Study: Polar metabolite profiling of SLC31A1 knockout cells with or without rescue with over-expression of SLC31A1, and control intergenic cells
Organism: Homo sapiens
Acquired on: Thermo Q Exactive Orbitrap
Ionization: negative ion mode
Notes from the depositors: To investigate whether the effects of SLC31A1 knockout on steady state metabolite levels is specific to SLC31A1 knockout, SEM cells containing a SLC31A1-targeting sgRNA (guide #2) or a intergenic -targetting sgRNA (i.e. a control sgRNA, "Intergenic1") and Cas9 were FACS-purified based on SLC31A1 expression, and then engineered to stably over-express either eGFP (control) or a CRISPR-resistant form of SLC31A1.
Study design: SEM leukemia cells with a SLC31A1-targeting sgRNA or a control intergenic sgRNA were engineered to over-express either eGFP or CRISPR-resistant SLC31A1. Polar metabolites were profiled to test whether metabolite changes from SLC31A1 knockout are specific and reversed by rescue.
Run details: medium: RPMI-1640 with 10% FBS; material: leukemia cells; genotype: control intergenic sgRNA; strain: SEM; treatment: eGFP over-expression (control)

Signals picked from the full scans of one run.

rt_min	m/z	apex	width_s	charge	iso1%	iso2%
0.33	94.981	1.7e7	12	-	-	-
0.58	94.981	1.6e7	6	-	-	-
0.75	94.981	1.7e7	15	-	-	-
0.98	94.981	1.7e7	11	-	-	-
1.11	94.981	1.8e7	10	-	-	-
1.19	94.981	1.8e7	16	-	-	-
1.63	885.550	1.1e7	16	1	53	29
1.65	788.546	5.8e6	22	1	48	21
1.71	311.168	2.8e8	13	1	18	4
1.71	325.184	1.7e8	13	1	20	4
1.71	339.200	3.3e7	13	1	18	4
1.71	374.245	2.4e7	13	1	21	3
1.71	435.958	3.8e6	9	1	12	-
1.73	820.571	7.4e6	35	-	-	-
1.73	846.587	4.3e6	35	1	53	-
1.76	297.153	1.8e8	13	1	18	5
1.76	298.943	6.4e7	8	1	5	4
1.76	283.264	1.4e7	16	-	-	-
1.76	309.153	5.5e6	12	1	15	-
1.76	313.174	4.3e6	14	-	-	-
1.78	255.233	2.6e7	16	1	17	-
1.78	735.173	2.4e7	13	1	38	17
1.78	721.157	2.0e7	11	1	37	-
1.78	749.188	1.1e7	13	1	39	21
1.78	295.137	4.5e6	10	-	-	-
1.81	379.006	8.4e8	13	1	17	8
1.81	422.996	8.2e8	13	1	19	8
1.81	226.018	3.7e8	13	1	9	4
1.81	153.997	2.3e8	14	1	7	5
1.81	333.013	8.9e7	12	1	17	11
1.81	350.975	7.4e7	12	1	12	10
1.81	306.985	4.4e7	13	1	14	9
1.81	265.029	1.4e7	12	-	-	-
1.81	364.985	1.2e7	13	1	22	18
1.81	349.008	6.7e6	13	-	-	-
1.81	180.012	4.1e6	14	-	-	-
1.83	242.013	7.0e7	13	1	12	5
1.83	454.968	1.3e7	13	-	-	-
1.83	332.005	9.4e6	13	-	-	-
1.83	420.033	5.8e6	12	1	19	-
1.84	847.000	8.8e7	13	1	38	25
1.84	347.034	1.1e7	12	1	21	6
1.84	169.992	7.5e6	16	-	-	-
1.84	152.989	6.4e6	24	-	-	-
1.84	293.176	6.1e6	14	1	22	-
1.84	422.967	6.1e6	12	-	-	-
1.84	378.981	6.0e6	12	1	12	-
1.84	289.980	4.8e6	8	1	16	-
1.86	408.981	6.6e6	10	-	-	-
1.89	274.003	1.6e7	8	1	9	-
1.89	393.022	4.4e6	11	1	21	-
1.94	682.012	4.5e6	7	1	36	14
1.97	547.963	7.1e7	11	1	24	44
1.97	258.007	2.1e7	9	1	10	5
1.97	171.139	1.1e7	13	1	11	-
1.97	210.041	4.9e6	9	1	11	-
2.00	157.123	5.0e7	10	1	9	-
2.00	165.041	1.1e7	10	-	-	-
2.02	192.049	7.6e7	8	1	10	4
2.02	333.091	5.3e7	8	1	17	5
2.02	289.102	1.7e7	8	1	17	5
2.05	143.108	2.7e7	8	1	8	-
2.05	212.012	3.8e6	10	1	9	34
2.07	323.034	7.6e6	7	1	14	4
2.07	279.044	2.2e7	8	1	11	4
2.10	242.176	1.8e7	6	1	13	-
2.12	224.039	9.2e6	6	1	10	4
2.12	457.054	7.8e6	6	1	24	7
2.12	275.136	6.6e6	6	1	10	-
2.13	129.092	2.5e7	6	1	7	-
2.13	268.028	5.4e6	6	1	11	-
2.13	136.040	4.4e6	8	-	-	-
2.13	312.055	3.9e6	6	1	17	6
2.15	169.992	8.8e6	5	-	-	-
2.15	106.041	5.3e6	6	-	-	-
2.18	115.076	1.0e7	10	1	7	-
2.18	122.007	5.5e6	6	-	-	-
2.26	153.023	5.1e7	11	1	5	5
2.29	138.020	4.8e6	19	-	-	-
2.32	155.986	2.5e7	8	-	-	-
2.32	169.992	1.9e7	6	-	-	-
2.32	161.035	1.1e7	8	-	-	-
2.34	129.056	4.1e6	27	1	7	-
2.40	157.983	9.0e6	16	1	7	-
2.40	138.020	5.7e6	6	-	-	-
2.40	126.996	5.6e6	16	1	8	31
2.40	199.975	5.5e6	18	1	9	-
2.56	116.907	4.1e6	13	-	-	-
2.56	118.904	3.9e6	13	-	-	-
2.61	91.022	6.5e6	11	-	-	-
2.72	169.992	3.6e7	19	-	-	-
2.72	170.001	1.4e7	6	-	-	-
2.82	178.992	1.9e8	34	-	-	-
2.82	169.992	3.7e7	8	-	-	-
2.85	261.937	4.1e6	14	1	8	-
2.88	171.998	1.0e7	16	1	9	-
2.93	222.982	9.7e7	64	-	-	-
2.93	193.007	9.5e7	85	1	8	-
2.93	169.992	4.4e7	10	-	-	-
2.93	138.020	9.0e6	26	1	8	-
2.93	161.989	4.8e6	42	1	8	-
2.93	468.953	4.7e6	44	1	17	-
2.93	224.977	4.5e6	59	-	-	-
2.95	446.971	6.5e7	62	1	18	-
2.96	178.992	2.1e8	6	1	8	4
2.96	148.994	1.1e8	50	1	8	5
2.96	120.999	3.9e7	83	1	6	-
2.98	223.985	8.0e6	65	-	-	-
2.98	147.020	7.0e6	50	-	-	-
2.98	448.965	5.1e6	59	1	19	3
2.98	195.003	4.4e6	86	1	9	-
3.06	178.992	2.0e8	11	-	-	-
3.06	150.002	2.4e7	83	-	-	-
3.06	122.007	1.9e7	83	-	-	-
3.06	220.018	4.7e6	69	-	-	-
3.14	138.019	8.2e6	10	-	-	-
3.14	164.989	4.1e6	132	-	-	-
3.17	121.029	1.2e7	19	-	-	-
3.17	152.989	8.5e6	8	-	-	-
3.20	94.981	2.1e7	96	-	-	-
3.20	353.049	4.0e6	16	1	23	3
3.28	458.909	8.2e7	39	-	-	-
3.30	147.020	6.4e6	37	-	-	-
3.41	122.991	1.4e7	10	-	-	-
3.41	460.904	1.4e7	38	-	-	-
3.41	459.912	1.4e7	38	-	-	-
3.46	124.994	5.5e6	10	-	-	-
3.49	152.989	9.5e7	11	-	-	-
3.52	122.991	2.3e7	6	-	-	-
3.57	410.960	1.2e7	18	1	14	-
3.60	153.992	7.6e6	17	-	-	-
3.60	124.991	4.6e6	13	-	-	-
3.62	426.937	7.1e8	35	1	17	12
3.62	294.960	7.4e6	33	-	-	-
3.62	293.968	7.0e6	33	-	-	-
3.65	338.957	2.3e7	35	1	14	14
3.65	107.991	1.4e7	17	-	-	-
3.65	520.964	1.2e7	13	-	-	-
3.67	122.991	4.0e7	10	-	-	-
3.67	228.951	3.9e7	16	-	-	-
3.67	426.907	4.3e6	27	-	-	-
3.67	430.927	4.1e6	24	-	-	-
3.70	382.947	1.4e7	42	-	-	-
3.70	289.953	6.8e6	34	-	-	-
3.73	184.961	2.0e8	46	1	6	9
3.73	154.963	7.6e7	46	1	8	-
3.73	126.968	2.8e7	41	-	-	-
3.73	291.957	6.5e6	30	-	-	-
3.75	292.964	4.9e7	40	-	-	-
3.75	426.913	4.2e6	9	-	-	-
3.78	822.910	1.2e7	41	1	37	30
3.78	142.963	4.1e6	29	-	-	-
3.81	156.959	6.8e6	41	-	-	-
3.81	82.996	4.4e6	51	-	-	-
3.81	230.946	4.1e6	35	-	-	-
3.83	139.989	1.3e7	6	-	-	-
3.86	153.992	1.3e7	11	-	-	-
3.89	135.986	7.7e6	98	-	-	-
3.91	229.959	1.0e7	44	-	-	-
3.94	110.991	4.2e7	21	-	-	-
3.97	122.991	6.5e7	10	1	11	6
3.97	151.981	6.4e6	19	-	-	-
3.97	117.019	4.4e6	11	-	-	-
3.97	154.996	3.9e6	11	-	-	-
3.99	139.989	2.0e7	10	-	-	-
3.99	153.992	1.6e7	13	-	-	-
4.04	395.000	4.6e6	19	-	-	-
4.07	152.989	3.0e8	119	-	-	-
4.07	110.991	4.9e7	10	1	7	5
4.07	107.991	2.0e7	75	-	-	-
4.10	154.985	1.6e7	116	-	-	-
4.10	258.093	4.4e6	13	-	-	-
4.15	139.989	2.4e7	14	-	-	-
4.18	812.920	2.5e7	6	1	37	-
4.18	153.992	1.2e7	10	-	-	-
4.18	185.969	9.2e6	113	-	-	-
4.18	244.973	8.1e6	64	-	-	-
4.18	395.000	7.5e6	10	-	-	-
4.18	416.947	6.0e6	3	-	-	-
4.18	181.992	5.7e6	8	-	-	-
4.18	164.017	4.7e6	52	-	-	-
4.18	394.923	4.4e6	16	-	-	-
4.18	222.982	4.2e6	6	-	-	-
4.20	138.988	5.2e6	6	-	-	-
4.20	174.002	3.8e6	35	-	-	-
4.23	122.991	7.3e7	13	-	-	-
4.23	201.991	5.3e6	29	-	-	-
4.26	153.992	1.3e7	11	-	-	-
4.28	124.994	1.5e7	73	-	-	-
4.28	205.986	1.2e7	89	-	-	-
4.28	162.002	4.4e6	41	-	-	-
4.28	197.480	3.6e6	11	-	-	-
4.31	110.991	5.0e7	48	-	-	-
4.31	257.967	2.7e7	101	-	-	-
4.31	139.989	2.7e7	16	-	-	-
4.31	200.017	2.4e7	102	-	-	-
4.31	232.973	1.9e7	75	-	-	-
4.31	198.990	1.2e7	103	-	-	-
4.31	261.973	6.7e6	21	-	-	-
4.31	154.996	5.5e6	16	-	-	-
4.31	352.981	5.0e6	21	-	-	-
4.31	257.869	4.1e6	10	-	-	-
4.31	201.001	3.8e6	35	-	-	-
4.31	259.970	3.8e6	10	-	-	-
4.34	303.974	4.7e7	103	-	-	-
4.34	177.979	4.2e6	32	-	-	-
4.34	198.002	3.9e6	14	-	-	-
4.34	256.974	3.7e6	14	-	-	-
4.36	232.985	4.5e6	16	-	-	-
4.42	257.873	4.0e6	8	-	-	-
4.42	111.994	3.9e6	14	-	-	-
4.44	350.975	2.2e8	105	-	-	-
4.44	230.990	4.0e7	105	-	-	-
4.44	231.989	2.8e7	100	-	-	-
4.44	227.005	2.0e7	100	-	-	-
4.44	140.982	1.8e7	43	-	-	-
4.44	257.993	1.2e7	14	-	-	-
4.47	277.975	7.8e6	33	-	-	-
4.50	257.981	3.1e9	104	1	13	9
4.50	229.986	3.3e8	104	-	-	-
4.50	197.986	1.4e8	108	-	-	-
4.50	273.976	6.0e7	103	-	-	-
4.50	242.981	2.0e7	86	1	8	-
4.50	309.985	9.7e6	87	-	-	-
4.50	217.986	5.4e6	103	-	-	-
4.50	201.021	5.4e6	16	-	-	-
4.50	175.009	4.7e6	32	-	-	-
4.51	230.981	8.2e6	87	-	-	-
4.52	138.986	3.9e8	105	-	-	-
4.52	196.979	3.4e7	103	-	-	-
4.52	352.971	2.2e7	103	-	-	-
4.52	215.994	6.4e6	94	-	-	-
4.52	198.002	4.0e6	22	-	-	-
4.55	231.982	3.0e7	103	-	-	-
4.55	153.993	1.6e7	13	-	-	-
4.55	153.992	1.6e7	21	-	-	-
4.55	203.994	8.1e6	102	-	-	-
4.55	171.015	5.6e6	67	-	-	-
4.55	154.995	5.0e6	13	-	-	-
4.55	153.988	4.3e6	13	-	-	-
4.55	791.012	4.0e6	10	-	-	-
4.55	164.017	3.8e6	8	-	-	-
4.57	259.984	3.1e8	105	-	-	-
4.57	351.979	3.4e7	103	-	-	-
4.57	155.992	3.3e7	52	-	-	-
4.57	261.980	2.8e7	103	-	-	-
4.57	257.996	2.3e7	103	-	-	-
4.57	306.970	5.4e6	17	-	-	-
4.59	301.011	8.3e6	71	-	-	-
4.60	257.970	2.2e7	92	-	-	-
4.60	306.967	6.1e6	95	-	-	-
4.60	139.985	3.8e6	19	-	-	-
4.63	258.000	7.8e6	32	-	-	-
4.63	201.991	4.7e6	59	-	-	-
4.65	169.992	1.5e8	110	-	-	-
4.65	260.980	3.5e7	103	-	-	-
4.65	153.993	1.2e7	8	-	-	-
4.65	398.956	7.4e6	79	-	-	-
4.65	201.001	3.9e6	16	-	-	-
4.68	151.981	8.8e6	43	-	-	-
4.68	171.987	8.6e6	95	-	-	-
4.68	154.996	6.7e6	8	-	-	-
4.68	305.970	6.0e6	38	-	-	-
4.68	394.753	4.0e6	40	-	-	-
4.71	275.979	6.2e7	103	-	-	-
4.71	304.978	7.5e6	83	1	28	-
4.71	262.989	7.1e6	24	-	-	-
4.71	154.004	4.2e6	6	-	-	-
4.71	257.873	4.1e6	8	-	-	-
4.71	257.959	3.8e6	6	-	-	-
4.73	164.017	4.4e6	16	-	-	-
4.73	258.091	4.4e6	11	-	-	-
4.76	213.991	1.8e7	106	-	-	-
4.76	216.978	7.2e6	54	-	-	-
4.76	795.936	5.0e6	29	-	-	-
4.76	245.981	3.8e6	19	-	-	-
4.79	306.985	7.4e8	103	1	13	-
4.79	153.997	7.1e8	106	1	7	-
4.79	170.995	1.1e7	105	-	-	-
4.79	233.981	7.2e6	4	-	-	-
4.79	258.004	4.5e6	8	-	-	-
4.81	172.022	1.0e7	102	-	-	-
4.81	257.963	1.0e7	16	-	-	-
4.81	204.978	7.5e6	97	-	-	-
4.81	395.007	5.1e6	35	-	-	-
4.84	151.981	8.4e6	52	-	-	-
4.84	232.993	4.3e6	4	-	-	-
4.87	138.020	3.2e7	100	-	-	-
4.87	353.974	4.7e6	8	-	-	-
4.89	155.992	3.5e7	54	-	-	-
4.89	260.987	2.3e7	60	1	11	-
4.89	140.982	1.8e7	62	-	-	-
4.89	123.999	1.1e7	92	-	-	-
4.89	106.996	9.6e6	110	-	-	-
4.92	153.992	1.0e7	8	-	-	-
4.92	154.003	4.9e6	8	-	-	-
4.92	156.001	4.3e6	17	-	-	-
4.95	198.002	3.6e6	13	-	-	-
4.97	201.001	4.5e6	19	-	-	-
5.00	394.923	5.5e6	13	-	-	-
5.00	175.009	4.1e6	21	-	-	-
5.02	308.990	9.5e6	99	-	-	-
5.02	228.978	4.7e6	6	-	-	-
5.05	154.996	6.5e6	24	-	-	-
5.08	308.981	6.6e7	102	-	-	-
5.10	87.885	3.1e7	46	-	-	-
5.10	394.944	2.9e7	68	-	-	-
5.10	153.992	1.0e7	27	-	-	-
5.10	275.972	5.4e6	28	-	-	-
5.15	394.986	1.7e7	44	1	13	-
5.16	278.983	3.9e6	35	-	-	-
5.18	177.979	3.7e6	38	-	-	-
5.24	260.993	5.3e7	102	-	-	-
5.24	395.000	1.1e7	68	-	-	-
5.24	321.985	6.1e6	37	-	-	-
5.24	394.915	4.3e6	20	-	-	-
5.29	276.988	3.2e7	79	-	-	-
5.29	395.175	5.4e6	64	-	-	-
5.29	258.004	3.9e6	16	-	-	-
5.32	274.980	9.7e6	95	-	-	-
5.32	98.743	7.7e6	97	-	-	-
5.34	790.938	9.6e8	65	1	35	-
5.34	395.968	7.2e8	100	-	-	-
5.34	87.885	3.7e7	14	-	-	-
5.34	139.989	2.2e7	21	-	-	-
5.34	87.883	2.2e7	17	-	-	-
5.34	87.996	1.1e7	65	-	-	-
5.34	261.996	9.8e6	94	-	-	-
5.34	795.936	7.0e6	32	-	-	-
5.34	87.995	5.7e6	52	-	-	-
5.34	394.758	5.1e6	46	-	-	-
5.34	395.179	4.5e6	21	-	-	-
5.37	394.930	1.2e7	84	-	-	-
5.37	791.013	6.6e6	51	-	-	-
5.40	398.967	1.0e7	33	-	-	-
5.42	394.923	6.2e6	26	-	-	-
5.42	88.105	4.1e6	59	-	-	-
5.45	394.965	4.4e9	102	-	-	-
5.45	396.960	3.5e8	95	1	17	-
5.45	792.936	2.2e8	65	1	32	11
5.48	394.992	2.7e7	89	-	-	-
5.48	394.751	4.7e6	10	-	-	-
5.49	277.996	7.1e6	22	-	-	-
5.50	153.992	8.7e6	10	-	-	-
5.50	199.982	8.5e6	105	-	-	-
5.53	199.009	1.9e7	100	-	-	-
5.53	154.996	6.2e6	14	-	-	-
5.53	162.002	4.7e6	22	-	-	-
5.53	257.959	4.3e6	13	-	-	-
5.53	123.994	4.3e6	17	-	-	-
5.53	258.092	3.9e6	5	-	-	-
5.55	273.006	5.0e6	22	-	-	-
5.58	229.016	9.8e6	16	-	-	-
5.61	199.022	6.0e6	24	-	-	-
5.63	228.012	7.0e7	22	-	-	-
5.63	416.947	4.2e6	17	-	-	-
5.65	269.039	5.0e7	29	1	17	5
5.65	272.002	3.3e7	24	-	-	-
5.68	319.003	4.6e6	30	-	-	-
5.71	198.014	1.2e7	27	-	-	-
5.71	760.964	8.8e6	46	-	-	-
5.71	137.104	6.7e6	21	-	-	-
5.77	758.965	4.7e7	49	1	36	-
5.77	94.981	1.8e7	24	-	-	-
5.77	217.020	5.4e6	38	-	-	-
5.79	275.013	1.5e8	38	-	-	-
5.79	363.996	2.3e7	40	-	-	-
5.79	245.015	1.7e7	37	-	-	-
5.79	316.040	7.2e6	37	1	18	-
5.79	246.023	6.0e6	35	-	-	-
5.87	89.024	3.6e7	19	-	-	-
5.89	277.009	6.3e6	38	-	-	-
5.90	362.993	1.5e8	39	-	-	-
5.90	276.016	1.8e7	38	-	-	-
5.95	137.104	7.4e6	6	-	-	-
6.00	130.087	2.9e7	32	1	7	-
6.00	138.986	1.8e7	6	-	-	-
6.00	187.042	1.5e7	6	-	-	-
6.03	89.024	3.3e7	11	-	-	-
6.06	726.994	3.2e7	30	1	34	13
6.08	128.035	4.5e6	29	-	-	-
6.19	187.042	2.2e7	6	1	7	-
6.19	186.045	5.6e6	6	-	-	-
6.22	128.035	7.8e6	8	-	-	-
6.29	89.024	3.2e7	13	-	-	-
6.35	130.087	5.8e6	13	-	-	-
6.37	169.992	6.8e6	19	-	-	-
6.53	426.937	5.2e6	72	1	16	-
6.80	128.035	1.6e7	35	-	-	-
6.85	790.938	8.2e7	6	1	35	21
6.85	257.981	5.4e7	3	1	12	16
6.85	308.981	6.7e6	4	1	12	-
6.85	350.975	5.9e6	3	1	14	10
6.85	394.938	5.9e6	4	1	15	10
6.85	138.986	5.6e6	6	-	-	-
6.85	394.944	5.2e6	5	-	-	-
6.85	229.986	5.1e6	3	1	10	6
6.85	758.966	4.7e6	6	1	33	-
6.85	812.920	3.7e6	6	1	38	-
6.96	364.991	6.3e8	8	1	16	8
